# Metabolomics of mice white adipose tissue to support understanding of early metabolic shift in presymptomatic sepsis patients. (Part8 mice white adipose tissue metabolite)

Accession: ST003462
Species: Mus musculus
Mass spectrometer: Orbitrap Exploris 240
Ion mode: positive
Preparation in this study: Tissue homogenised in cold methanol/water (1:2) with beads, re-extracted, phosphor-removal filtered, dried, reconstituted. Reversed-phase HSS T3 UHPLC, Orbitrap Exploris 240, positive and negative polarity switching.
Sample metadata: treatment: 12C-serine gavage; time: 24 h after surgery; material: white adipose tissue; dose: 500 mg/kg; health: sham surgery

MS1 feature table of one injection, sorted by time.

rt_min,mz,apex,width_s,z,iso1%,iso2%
12.89,369.384,6.8e4,18,-,-,-
12.89,453.398,6.7e4,6,-,-,-
12.89,350.326,6.5e4,9,-,-,-
12.89,218.211,5.9e4,6,-,-,-
12.90,206.988,7.0e4,9,-,-,-
12.90,256.300,7.0e4,9,-,-,-
12.90,587.867,6.2e4,7,-,-,-
12.90,121.954,6.0e4,9,-,-,-
12.91,491.309,8.3e4,99,-,-,-
12.91,684.203,6.3e4,7,-,-,-
12.91,265.252,5.9e4,7,-,-,-
12.92,452.395,3.1e5,13,-,-,-
12.92,304.261,2.5e5,7,-,-,-
12.92,543.842,8.2e4,25,-,-,-
12.92,119.086,6.8e4,24,-,-,-
12.92,347.125,6.5e4,14,-,-,-
12.94,177.956,7.4e4,51,-,-,-
12.94,394.352,7.4e4,24,-,-,-
12.94,181.987,5.8e4,13,-,-,-
12.94,431.777,5.8e4,5,-,-,-
12.95,408.368,1.7e5,10,-,-,-
12.95,538.539,6.4e4,13,-,-,-
12.95,114.066,6.1e4,12,-,-,-
12.95,241.180,6.1e4,5,-,-,-
12.95,155.047,6.1e4,3,-,-,-
12.95,320.920,5.8e4,11,-,-,-
12.95,244.227,5.6e4,5,-,-,-
12.96,133.959,5.6e4,8,-,-,-
12.97,158.118,6.7e4,5,-,-,-
12.97,93.070,6.7e4,14,-,-,-
12.97,163.112,5.4e4,13,-,-,-
12.98,97.101,6.9e4,34,-,-,-
12.98,240.096,6.6e4,10,-,-,-
12.98,229.143,6.2e4,8,-,-,-
12.99,257.247,1.1e5,14,-,-,-
12.99,522.597,7.3e4,12,-,-,-
12.99,551.345,6.9e4,8,-,-,-
12.99,85.101,6.9e4,10,-,-,-
12.99,373.311,5.7e4,4,-,-,-
12.99,237.148,5.5e4,10,-,-,-
12.99,573.358,5.4e4,5,-,-,-
12.99,308.279,5.3e4,7,-,-,-
13.00,628.500,1.9e5,6,-,-,-
13.00,415.211,8.3e4,12,-,-,-
13.00,422.311,6.3e4,5,-,-,-
13.01,362.327,3.4e5,6,1,24,-
13.01,239.237,2.7e5,7,-,-,-
13.01,374.307,2.3e5,7,-,-,-
13.01,379.263,1.4e5,6,-,-,-
13.01,388.323,1.1e5,6,-,-,-
13.01,393.278,9.4e4,3,-,-,-
13.01,357.281,9.4e4,5,-,-,-
13.01,601.374,7.7e4,20,-,-,-
13.01,694.497,7.5e4,8,-,-,-
13.01,608.385,7.3e4,11,-,-,-
13.01,434.852,7.2e4,41,-,-,-
13.01,190.988,6.9e4,39,-,-,-
13.01,156.102,5.8e4,4,-,-,-
13.01,672.411,5.4e4,5,-,-,-
13.02,683.543,3.3e5,4,1,41,-
13.02,193.122,9.1e4,55,-,-,-
13.02,397.272,8.4e4,21,-,-,-
13.02,760.463,7.1e4,20,-,-,-
13.02,158.962,6.5e4,6,-,-,-
13.02,700.428,5.3e4,5,-,-,-
13.04,535.335,9.3e4,43,-,-,-
13.04,532.710,7.5e4,29,-,-,-
13.04,359.243,6.1e4,11,-,-,-
13.05,197.154,8.2e4,63,-,-,-
13.05,111.080,8.0e4,86,-,-,-
13.05,579.361,7.8e4,29,-,-,-
13.05,184.133,7.4e4,18,-,-,-
13.05,183.174,5.9e4,12,-,-,-
13.06,584.473,2.1e5,7,1,35,-
13.06,103.075,7.1e4,22,-,-,-
13.07,313.310,7.8e4,15,-,-,-
13.07,172.170,7.1e4,66,-,-,-
13.07,352.160,6.4e4,6,-,-,-
13.07,511.327,6.1e4,11,-,-,-
13.07,67.054,5.5e4,8,-,-,-
13.08,270.279,1.3e5,13,-,-,-
13.08,716.552,8.7e4,8,-,-,-
13.08,549.507,8.1e4,23,-,-,-
13.08,282.204,7.6e4,7,-,-,-
13.08,152.969,6.3e4,16,-,-,-
13.08,804.488,6.1e4,4,-,-,-
13.08,135.102,5.7e4,3,-,-,-
13.08,158.118,5.5e4,9,-,-,-
13.09,518.812,8.2e4,25,-,-,-
13.09,187.096,6.9e4,7,-,-,-
13.09,343.296,6.1e4,11,-,-,-
13.10,528.767,8.5e4,38,-,-,-
13.10,143.107,6.7e4,21,-,-,-
13.10,272.258,6.5e4,6,-,-,-
13.10,202.144,6.1e4,7,-,-,-
13.11,540.447,2.2e5,7,1,36,-
13.11,470.812,7.8e4,49,-,-,-
13.11,268.227,6.4e4,4,-,-,-
13.11,719.703,6.2e4,5,-,-,-
13.12,197.117,7.0e4,14,-,-,-
13.12,244.227,6.8e4,4,-,-,-
13.12,193.159,6.8e4,16,-,-,-
13.12,215.126,6.8e4,12,-,-,-
13.12,673.529,6.5e4,5,-,-,-
13.12,701.409,6.5e4,10,-,-,-
13.12,336.326,6.4e4,11,-,-,-
13.12,257.267,6.3e4,6,-,-,-
13.12,365.303,6.2e4,5,-,-,-
13.12,331.889,5.6e4,6,-,-,-
13.12,670.232,5.5e4,8,-,-,-
13.12,265.104,5.3e4,3,-,-,-
13.13,287.269,7.2e4,45,-,-,-
13.13,127.112,7.0e4,12,-,-,-
13.13,522.597,6.7e4,27,-,-,-
13.13,431.777,6.7e4,10,-,-,-
13.13,328.011,5.5e4,7,-,-,-
13.15,429.369,7.6e4,7,-,-,-
13.15,732.553,6.8e4,13,-,-,-
13.15,73.969,6.7e4,12,-,-,-
13.15,114.055,5.6e4,10,-,-,-
13.16,672.525,1.4e5,9,-,-,-
13.16,106.086,7.1e4,31,-,-,-
13.16,184.133,6.7e4,17,-,-,-
13.18,496.421,2.3e5,8,1,30,-
13.18,469.329,6.5e4,11,-,-,-
13.19,237.221,6.8e4,4,-,-,-
13.19,245.051,5.6e4,8,-,-,-
13.19,571.429,5.4e4,6,-,-,-
13.20,628.499,2.0e5,11,1,38,-
13.20,199.126,8.9e4,70,-,-,-
13.20,67.054,7.1e4,5,-,-,-
13.20,522.753,6.1e4,7,-,-,-
13.20,303.289,5.6e4,4,-,-,-
13.20,483.816,5.6e4,4,-,-,-
13.20,246.243,5.5e4,12,-,-,-
13.21,587.868,6.9e4,7,-,-,-
13.22,230.890,7.3e4,18,-,-,-
13.22,521.828,6.8e4,14,-,-,-
13.22,719.702,6.5e4,8,-,-,-
13.22,207.138,5.7e4,4,-,-,-
13.22,225.185,5.7e4,7,-,-,-
13.23,535.335,1.1e5,8,-,-,-
13.23,141.001,7.2e4,12,-,-,-
13.23,114.055,6.1e4,17,-,-,-
13.23,566.571,6.0e4,7,-,-,-
13.23,631.392,5.5e4,6,-,-,-
13.24,168.102,6.8e4,12,-,-,-
13.24,511.327,6.7e4,9,-,-,-
13.24,481.890,6.0e4,27,-,-,-
13.25,848.514,6.5e4,5,-,-,-
13.25,185.154,5.7e4,11,-,-,-
13.28,584.473,2.6e5,10,1,41,-
13.28,163.075,7.6e4,71,-,-,-
13.28,121.954,6.3e4,11,-,-,-
13.28,187.096,5.7e4,11,-,-,-
13.29,804.489,8.6e4,13,-,-,-
13.29,331.889,7.3e4,7,-,-,-
13.29,175.096,6.8e4,5,-,-,-
13.29,288.290,5.9e4,11,-,-,-
13.29,285.206,5.5e4,4,-,-,-
13.30,656.495,8.1e4,7,-,-,-
13.30,365.303,6.2e4,16,-,-,-
13.30,200.164,5.9e4,3,-,-,-
13.30,268.227,5.9e4,10,-,-,-
13.31,540.447,2.8e5,11,1,42,-
13.31,206.988,7.1e4,27,-,-,-
13.31,532.710,6.5e4,25,-,-,-
13.31,552.483,6.0e4,6,-,-,-
13.31,218.211,5.8e4,7,-,-,-
13.32,297.242,6.3e4,28,-,-,-
13.32,148.977,5.8e4,11,-,-,-
13.32,135.969,5.6e4,18,-,-,-
13.32,152.107,5.6e4,9,-,-,-
13.33,87.077,2.2e5,14,-,-,-
13.33,93.070,6.6e4,20,-,-,-
13.33,455.288,5.9e4,3,-,-,-
13.33,111.044,5.8e4,3,-,-,-
13.34,551.345,7.0e4,6,-,-,-
13.34,135.102,6.2e4,14,-,-,-
13.34,256.300,5.9e4,6,-,-,-
13.34,499.764,5.5e4,3,-,-,-
13.34,556.442,5.5e4,12,-,-,-
13.35,347.126,7.4e4,4,-,-,-
13.35,230.183,7.1e4,15,-,-,-
13.35,653.406,5.6e4,13,-,-,-
13.35,591.496,5.6e4,5,-,-,-
13.36,565.855,9.1e4,35,-,-,-
13.36,272.258,7.5e4,54,-,-,-
13.36,143.107,7.0e4,10,-,-,-
13.36,434.852,6.4e4,18,-,-,-
13.37,467.301,9.1e4,10,-,-,-
13.37,237.221,5.8e4,12,-,-,-
13.37,848.516,5.4e4,6,-,-,-
13.39,319.284,6.3e4,26,-,-,-
13.39,448.350,5.9e4,18,-,-,-
13.40,496.421,2.7e5,10,1,34,-
13.40,273.185,8.9e4,135,-,-,-
13.40,471.796,7.3e4,14,-,-,-
13.40,609.881,6.6e4,7,-,-,-
13.40,67.054,6.1e4,10,-,-,-
13.40,402.358,5.8e4,5,-,-,-
13.40,514.789,5.8e4,6,-,-,-
13.40,397.272,5.6e4,5,-,-,-
13.40,369.240,5.5e4,7,-,-,-
13.41,612.468,1.0e5,12,-,-,-
13.41,181.987,7.6e4,14,-,-,-
13.41,415.211,7.4e4,50,-,-,-
13.41,380.337,6.7e4,13,-,-,-
13.41,244.227,6.6e4,44,-,-,-
13.41,376.819,5.9e4,14,-,-,-
13.41,423.275,5.5e4,8,-,-,-
13.42,215.126,7.5e4,76,-,-,-
13.42,446.801,7.4e4,53,-,-,-
13.42,361.222,6.5e4,14,-,-,-
13.42,760.464,5.9e4,16,-,-,-
13.42,350.327,5.7e4,11,-,-,-
13.43,168.102,6.1e4,14,-,-,-
13.43,279.232,6.0e4,6,-,-,-
13.43,343.296,5.8e4,7,-,-,-
13.44,452.395,2.4e5,11,1,24,-
13.44,408.368,1.3e5,13,-,-,-
13.44,477.301,8.3e4,30,-,-,-
13.44,104.071,6.0e4,7,-,-,-
13.44,278.246,5.8e4,7,-,-,-
13.45,154.123,6.6e4,9,-,-,-
13.45,175.036,5.6e4,8,-,-,-
13.46,177.956,7.7e4,35,-,-,-
13.47,521.773,7.7e4,72,-,-,-
13.47,135.102,6.9e4,38,-,-,-
13.47,384.838,6.4e4,7,-,-,-
13.48,719.703,7.2e4,32,-,-,-
13.48,431.777,7.2e4,11,-,-,-
13.48,304.905,6.7e4,18,-,-,-
13.48,347.125,6.2e4,9,-,-,-
13.48,142.086,5.4e4,11,-,-,-
13.49,568.442,1.1e5,7,-,-,-
13.49,230.183,7.9e4,27,-,-,-
13.49,601.374,7.4e4,21,-,-,-
13.49,135.969,6.1e4,7,-,-,-
13.49,142.123,5.7e4,5,-,-,-
13.51,133.960,6.5e4,21,-,-,-
13.51,513.416,6.0e4,7,-,-,-
13.51,311.294,5.9e4,18,-,-,-
13.52,303.289,1.3e5,10,-,-,-
13.53,253.142,8.2e4,104,-,-,-
13.53,469.329,6.9e4,9,-,-,-
13.53,269.211,6.6e4,33,-,-,-
13.53,148.097,6.5e4,11,-,-,-
13.53,97.101,6.4e4,6,-,-,-
13.53,193.159,6.2e4,18,-,-,-
13.53,700.261,5.9e4,11,-,-,-
13.53,365.303,5.8e4,5,-,-,-
13.53,96.044,5.7e4,5,-,-,-
13.53,225.185,5.3e4,9,-,-,-
13.54,85.101,7.6e4,9,-,-,-
13.54,337.932,6.7e4,16,-,-,-
13.54,279.232,5.8e4,11,-,-,-
13.55,427.392,1.9e5,7,-,-,-
13.55,587.868,5.9e4,5,-,-,-
13.55,549.507,5.4e4,8,-,-,-
13.56,207.159,7.1e4,43,-,-,-
13.56,156.102,5.4e4,7,-,-,-
13.57,291.195,7.6e4,61,-,-,-
13.57,163.075,7.4e4,20,-,-,-
13.57,565.855,7.3e4,9,-,-,-
13.57,70.073,7.0e4,20,-,-,-
13.57,143.107,5.8e4,3,-,-,-
13.58,704.212,9.9e4,12,-,-,-
13.58,551.345,7.0e4,12,-,-,-
13.58,694.496,6.9e4,43,-,-,-
13.58,89.964,5.7e4,5,-,-,-
13.59,703.214,1.3e5,12,-,-,-
13.59,524.415,1.3e5,12,-,-,-
13.59,701.410,7.0e4,13,-,-,-
13.59,196.126,6.6e4,9,-,-,-
13.59,200.165,6.1e4,16,-,-,-
13.61,434.852,7.8e4,13,-,-,-
13.61,609.881,5.9e4,10,-,-,-
13.62,184.133,8.2e4,9,-,-,-
13.62,595.371,6.7e4,5,-,-,-
13.62,114.055,6.5e4,5,-,-,-
13.62,700.426,6.3e4,5,-,-,-
13.62,716.437,6.1e4,18,-,-,-
13.62,229.143,5.9e4,14,-,-,-
13.62,328.012,5.7e4,10,-,-,-
13.62,245.051,5.5e4,5,-,-,-
13.62,73.969,5.4e4,5,-,-,-
13.63,237.221,5.7e4,4,-,-,-
13.64,431.777,7.6e4,7,-,-,-
13.64,300.290,7.4e4,19,-,-,-
13.64,181.987,7.3e4,7,-,-,-
13.64,135.969,5.6e4,6,-,-,-
13.65,702.214,1.7e5,14,-,-,-
13.65,168.102,9.0e4,26,-,-,-
13.65,447.282,6.6e4,9,-,-,-
13.65,88.039,5.4e4,9,-,-,-
13.66,513.416,5.8e4,5,-,-,-
13.67,423.275,5.3e4,9,-,-,-
13.68,543.842,8.4e4,32,-,-,-
13.68,716.552,8.1e4,6,-,-,-
13.69,152.969,8.4e4,51,-,-,-
13.69,521.829,8.3e4,30,-,-,-
13.69,193.970,8.3e4,40,-,-,-
13.69,233.175,7.1e4,13,-,-,-
13.69,573.358,6.6e4,17,-,-,-
13.69,380.337,6.5e4,23,-,-,-
13.69,350.326,6.3e4,19,-,-,-
13.69,700.259,5.8e4,7,-,-,-
13.69,218.211,5.6e4,7,-,-,-
13.69,637.468,5.4e4,5,-,-,-
13.70,175.036,7.0e4,5,-,-,-
13.70,489.314,6.1e4,9,-,-,-
13.70,380.301,6.0e4,11,-,-,-
13.71,480.390,1.0e5,9,-,-,-
13.71,193.122,7.9e4,86,-,-,-
13.73,612.467,7.2e4,4,-,-,-
13.73,394.352,6.9e4,33,-,-,-
13.73,347.125,6.4e4,5,-,-,-
13.73,653.406,6.0e4,10,-,-,-
13.74,366.373,2.6e5,30,1,26,-
13.74,672.525,1.2e5,8,1,59,-
13.74,270.279,8.6e4,30,-,-,-
13.74,587.868,7.2e4,11,-,-,-
13.74,445.288,7.0e4,6,-,-,-
13.74,315.253,5.7e4,7,-,-,-
13.74,158.118,5.5e4,5,-,-,-
13.75,557.348,1.2e5,58,-,-,-
13.75,67.054,7.2e4,16,-,-,-
13.75,650.306,6.3e4,6,-,-,-
13.76,684.203,6.9e4,46,-,-,-
13.76,246.178,6.4e4,30,-,-,-
13.76,192.008,6.2e4,6,-,-,-
13.76,130.123,5.3e4,4,-,-,-
13.77,388.355,9.3e4,15,-,-,-
13.77,313.177,5.7e4,18,-,-,-
13.77,610.184,5.5e4,10,-,-,-
13.77,157.084,5.4e4,4,-,-,-
13.78,507.793,9.8e4,195,-,-,-
13.78,237.185,8.3e4,101,-,-,-
13.78,379.282,8.0e4,6,-,-,-
13.78,471.796,7.7e4,16,-,-,-
13.78,804.489,7.2e4,24,-,-,-
13.78,73.969,6.5e4,13,-,-,-
13.78,469.295,6.3e4,11,-,-,-
13.78,114.055,6.0e4,38,-,-,-
13.78,166.985,5.8e4,3,-,-,-
13.79,628.499,1.8e5,7,1,39,-
13.79,265.253,7.8e4,7,-,-,-
13.79,206.988,7.0e4,14,-,-,-
13.79,257.248,6.7e4,9,-,-,-
13.81,340.394,1.3e5,18,-,-,-
13.81,229.143,7.8e4,8,-,-,-
13.81,225.185,6.7e4,15,-,-,-
13.81,369.384,6.1e4,13,-,-,-
13.81,207.174,5.9e4,5,-,-,-
13.81,522.753,5.8e4,11,-,-,-
13.81,684.297,5.3e4,7,-,-,-
13.82,150.112,7.2e4,13,-,-,-
13.82,103.075,6.6e4,26,-,-,-
13.82,568.442,6.6e4,5,-,-,-
13.84,199.133,6.8e4,32,-,-,-
13.84,422.311,6.4e4,16,-,-,-
13.84,268.227,6.2e4,16,-,-,-
13.85,518.812,7.6e4,55,-,-,-
13.85,464.431,7.5e4,9,-,-,-
13.85,87.085,6.5e4,7,-,-,-
13.85,628.379,5.7e4,6,-,-,-
13.85,135.080,5.7e4,12,-,-,-
13.86,584.473,2.5e5,7,1,29,-
13.86,213.185,7.9e4,47,-,-,-
13.86,106.086,7.4e4,34,-,-,-
13.86,481.891,6.8e4,9,-,-,-
13.86,96.044,6.5e4,4,-,-,-
13.86,221.154,5.4e4,9,-,-,-
13.87,158.118,6.4e4,6,-,-,-
13.88,85.101,7.7e4,25,-,-,-
13.89,125.032,7.8e4,60,-,-,-
13.89,579.361,7.4e4,3,-,-,-
13.89,551.346,7.0e4,4,-,-,-
13.89,158.962,6.3e4,6,-,-,-
13.89,365.303,5.9e4,9,-,-,-
13.89,303.289,5.4e4,5,-,-,-
13.90,513.417,6.8e4,15,-,-,-
13.90,174.992,5.9e4,11,-,-,-
13.91,184.133,6.6e4,27,-,-,-
13.91,153.127,6.5e4,39,-,-,-
13.91,279.232,6.4e4,17,-,-,-
13.91,175.036,6.0e4,16,-,-,-
13.91,148.977,5.9e4,13,-,-,-
13.92,540.447,2.6e5,7,1,28,-
13.92,326.147,7.1e4,87,-,-,-
13.92,328.012,6.4e4,12,-,-,-
13.92,332.289,5.8e4,9,-,-,-
13.92,288.290,5.7e4,5,-,-,-
13.92,96.044,5.3e4,11,-,-,-
13.93,308.295,9.6e4,5,-,-,-
13.93,503.799,7.7e4,91,-,-,-
13.93,297.242,6.6e4,31,-,-,-
13.93,129.048,6.2e4,18,-,-,-
13.95,246.178,7.4e4,9,-,-,-
